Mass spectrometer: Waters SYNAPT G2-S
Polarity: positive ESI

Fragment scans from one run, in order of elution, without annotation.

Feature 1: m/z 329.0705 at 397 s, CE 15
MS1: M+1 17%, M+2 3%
productMz = 329.0728 | I = 100
productMz = 314.0527 | I = 24
productMz = 305.9685 | I = 28
productMz = 280.8256 | I = 21
productMz = 254.8507 | I = 31
productMz = 211.0424 | I = 20
productMz = 200.8304 | I = 19
productMz = 198.9699 | I = 30
productMz = 196.9577 | I = 27
productMz = 193.9615 | I = 22
productMz = 184.0214 | I = 50
productMz = 180.0353 | I = 28
productMz = 174.9871 | I = 36
productMz = 158.0522 | I = 25
productMz = 154.0257 | I = 24
productMz = 135.0392 | I = 29
productMz = 120.0470 | I = 25
productMz = 119.0047 | I = 21

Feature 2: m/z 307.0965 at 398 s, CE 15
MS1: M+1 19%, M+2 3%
productMz = 245.0197 | I = 27
productMz = 238.0500 | I = 30
productMz = 235.9496 | I = 25
productMz = 227.1041 | I = 46
productMz = 182.0554 | I = 100
productMz = 181.0453 | I = 34
productMz = 179.0232 | I = 29
productMz = 156.0234 | I = 29
productMz = 147.0289 | I = 32
productMz = 146.9594 | I = 25
productMz = 145.0523 | I = 71
productMz = 145.0136 | I = 25
productMz = 141.0231 | I = 26
productMz = 131.0403 | I = 50
productMz = 122.0535 | I = 64
productMz = 109.0504 | I = 29
productMz = 108.0096 | I = 27
productMz = 105.0331 | I = 25

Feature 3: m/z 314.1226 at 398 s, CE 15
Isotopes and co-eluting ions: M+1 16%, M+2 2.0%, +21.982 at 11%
productMz = 314.1249 | I = 100
productMz = 256.0727 | I = 8
productMz = 255.0724 | I = 48
productMz = 227.0397 | I = 6
productMz = 211.0117 | I = 5
productMz = 200.9870 | I = 14
productMz = 171.0790 | I = 14
productMz = 170.9853 | I = 6
productMz = 156.9952 | I = 14
productMz = 153.0741 | I = 16
productMz = 152.0114 | I = 3
productMz = 144.0532 | I = 71
productMz = 135.0694 | I = 12
productMz = 129.0352 | I = 10
productMz = 115.0162 | I = 18
productMz = 107.0484 | I = 13
productMz = 105.0345 | I = 4
productMz = 103.0536 | I = 4

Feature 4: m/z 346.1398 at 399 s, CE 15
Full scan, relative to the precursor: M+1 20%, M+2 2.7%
productMz = 303.0553 | I = 43
productMz = 288.9832 | I = 55
productMz = 274.0171 | I = 78
productMz = 266.9937 | I = 43
productMz = 266.7486 | I = 75
productMz = 249.0023 | I = 100
productMz = 244.9671 | I = 85
productMz = 240.0544 | I = 43
productMz = 205.8071 | I = 50
productMz = 201.0606 | I = 65
productMz = 181.9437 | I = 80
productMz = 167.9457 | I = 85
productMz = 145.0552 | I = 74
productMz = 145.0508 | I = 52
productMz = 144.9898 | I = 45
productMz = 144.0543 | I = 52
productMz = 125.9183 | I = 60
productMz = 123.0771 | I = 88

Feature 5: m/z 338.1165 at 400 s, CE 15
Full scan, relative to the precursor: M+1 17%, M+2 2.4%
productMz = 338.1159 | I = 100
productMz = 279.0706 | I = 6
productMz = 279.0631 | I = 26
productMz = 225.8121 | I = 5
productMz = 196.0717 | I = 5
productMz = 195.0717 | I = 7
productMz = 177.0681 | I = 19
productMz = 160.1309 | I = 7
productMz = 159.0614 | I = 14
productMz = 157.0475 | I = 6
productMz = 156.9958 | I = 6
productMz = 149.0810 | I = 22
productMz = 144.0527 | I = 30
productMz = 135.0718 | I = 9
productMz = 131.0406 | I = 12
productMz = 108.0519 | I = 5
productMz = 107.0502 | I = 10
productMz = 105.0353 | I = 5

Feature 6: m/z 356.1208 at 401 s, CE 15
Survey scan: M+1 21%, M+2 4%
productMz = 356.1221 | I = 100
productMz = 339.0527 | I = 5
productMz = 232.0408 | I = 27
productMz = 232.0325 | I = 7
productMz = 213.0933 | I = 6
productMz = 201.0956 | I = 5
productMz = 177.0699 | I = 7
productMz = 153.0749 | I = 22
productMz = 149.0800 | I = 12
productMz = 147.0654 | I = 10
productMz = 144.0550 | I = 15
productMz = 141.0212 | I = 5
productMz = 135.0705 | I = 48
productMz = 133.0536 | I = 6
productMz = 119.0452 | I = 6
productMz = 109.0639 | I = 7
productMz = 107.0512 | I = 15
productMz = 107.0473 | I = 9

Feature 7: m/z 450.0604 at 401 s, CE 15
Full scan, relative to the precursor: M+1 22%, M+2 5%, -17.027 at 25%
productMz = 416.6620 | I = 20
productMz = 378.1185 | I = 27
productMz = 378.1011 | I = 22
productMz = 377.1166 | I = 100
productMz = 377.1089 | I = 37
productMz = 291.9918 | I = 20
productMz = 279.1490 | I = 21
productMz = 277.0827 | I = 35
productMz = 277.0459 | I = 37
productMz = 275.0702 | I = 58
productMz = 243.8032 | I = 24
productMz = 229.0577 | I = 23
productMz = 229.0467 | I = 26
productMz = 197.0309 | I = 39
productMz = 159.0638 | I = 26
productMz = 154.9470 | I = 23
productMz = 131.0437 | I = 24
productMz = 116.9517 | I = 25

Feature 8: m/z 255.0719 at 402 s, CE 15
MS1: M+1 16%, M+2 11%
productMz = 229.0065 | I = 73
productMz = 226.0498 | I = 33
productMz = 176.0228 | I = 34
productMz = 162.0572 | I = 71
productMz = 156.0397 | I = 35
productMz = 155.0335 | I = 35
productMz = 155.0242 | I = 45
productMz = 148.8724 | I = 33
productMz = 146.0289 | I = 35
productMz = 141.0207 | I = 49
productMz = 130.0434 | I = 40
productMz = 128.0186 | I = 60
productMz = 117.0304 | I = 100
productMz = 107.9957 | I = 31
productMz = 107.0249 | I = 40
productMz = 105.0376 | I = 33
productMz = 103.0176 | I = 43
productMz = 102.0106 | I = 36

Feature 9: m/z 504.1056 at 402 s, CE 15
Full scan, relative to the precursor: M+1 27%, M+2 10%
productMz = 504.1007 | I = 12
productMz = 445.1439 | I = 4
productMz = 331.0901 | I = 4
productMz = 330.0638 | I = 17
productMz = 329.8776 | I = 6
productMz = 329.0592 | I = 100
productMz = 324.8346 | I = 4
productMz = 281.0781 | I = 10
productMz = 267.0058 | I = 3
productMz = 245.0484 | I = 5
productMz = 214.9627 | I = 9
productMz = 214.9575 | I = 5
productMz = 201.0976 | I = 3
productMz = 198.9560 | I = 4
productMz = 181.0365 | I = 4
productMz = 174.0795 | I = 4
productMz = 144.0523 | I = 5
productMz = 130.0408 | I = 5

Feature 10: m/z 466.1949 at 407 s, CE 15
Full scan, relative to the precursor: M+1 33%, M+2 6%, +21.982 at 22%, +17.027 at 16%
productMz = 466.1964 | I = 62
productMz = 342.1264 | I = 53
productMz = 311.1661 | I = 53
productMz = 293.1742 | I = 64
productMz = 291.1205 | I = 54
productMz = 289.2199 | I = 100
productMz = 275.1340 | I = 83
productMz = 275.1026 | I = 53
productMz = 241.2262 | I = 92
productMz = 229.0896 | I = 69
productMz = 225.1615 | I = 66
productMz = 197.1374 | I = 56
productMz = 169.0896 | I = 54
productMz = 163.9233 | I = 57
productMz = 159.1205 | I = 55
productMz = 148.0392 | I = 64
productMz = 129.0709 | I = 66
productMz = 113.9496 | I = 62

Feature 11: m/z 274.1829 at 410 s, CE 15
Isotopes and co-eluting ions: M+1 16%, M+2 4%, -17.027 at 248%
productMz = 233.0696 | I = 3
productMz = 193.0167 | I = 2
productMz = 178.1101 | I = 3
productMz = 174.9611 | I = 16
productMz = 165.0695 | I = 2
productMz = 161.1367 | I = 3
productMz = 161.1317 | I = 3
productMz = 153.0690 | I = 3
productMz = 147.0286 | I = 4
productMz = 133.1001 | I = 4
productMz = 130.0126 | I = 3
productMz = 129.0105 | I = 6
productMz = 128.0600 | I = 4
productMz = 121.1031 | I = 4
productMz = 119.0846 | I = 10
productMz = 112.0013 | I = 3
productMz = 110.9999 | I = 100
productMz = 110.1019 | I = 3

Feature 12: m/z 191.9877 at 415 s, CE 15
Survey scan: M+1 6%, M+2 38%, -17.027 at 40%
productMz = 190.0772 | I = 35
productMz = 179.9368 | I = 19
productMz = 178.0761 | I = 22
productMz = 167.9294 | I = 46
productMz = 165.0690 | I = 26
productMz = 165.0645 | I = 15
productMz = 153.0610 | I = 42
productMz = 151.0586 | I = 42
productMz = 151.0510 | I = 29
productMz = 136.0451 | I = 23
productMz = 135.0985 | I = 19
productMz = 121.0914 | I = 28
productMz = 117.0710 | I = 17
productMz = 111.9838 | I = 16
productMz = 107.1131 | I = 22
productMz = 107.0516 | I = 100
productMz = 107.0476 | I = 66
